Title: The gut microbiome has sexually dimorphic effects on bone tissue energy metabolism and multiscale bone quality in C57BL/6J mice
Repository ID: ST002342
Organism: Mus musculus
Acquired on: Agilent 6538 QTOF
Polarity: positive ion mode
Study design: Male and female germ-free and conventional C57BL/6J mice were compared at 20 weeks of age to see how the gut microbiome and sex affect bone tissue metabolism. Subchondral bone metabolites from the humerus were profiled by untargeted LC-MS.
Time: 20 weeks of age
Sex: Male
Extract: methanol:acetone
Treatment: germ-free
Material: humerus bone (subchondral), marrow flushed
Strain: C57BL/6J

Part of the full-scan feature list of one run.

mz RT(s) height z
441.294 914 7.0e2 -
138.097 916 6.8e3 -
627.840 916 1.3e3 -
148.906 916 1.2e3 -
175.915 916 8.9e2 -
161.981 917 1.3e3 -
214.136 917 9.8e2 -
250.174 917 9.6e2 -
627.848 918 1.5e3 -
276.886 918 1.0e3 -
214.915 920 3.2e3 -
132.099 920 1.4e3 -
102.123 920 1.4e3 -
305.239 920 1.3e3 -
141.953 922 2.1e3 -
124.963 925 2.7e3 -
114.951 925 1.8e3 -
148.110 925 1.5e3 -
116.973 925 1.4e3 -
123.007 925 7.5e2 -
118.907 926 1.1e3 -
414.266 926 6.7e2 -
128.948 929 1.4e3 -
217.097 931 3.6e3 -
120.968 931 2.2e3 -
217.103 932 3.8e3 -
226.152 933 7.4e2 -
158.959 935 1.6e3 -
102.937 935 1.6e3 -
214.136 936 1.6e3 -
215.119 936 1.2e3 -
102.053 937 1.6e3 -
113.939 937 1.4e3 -
105.068 937 1.1e3 -
124.152 937 1.0e3 -
259.108 937 1.0e3 -
1543.939 937 7.0e2 -
160.176 939 1.4e3 -
259.125 939 8.5e2 -
164.925 940 1.6e3 -
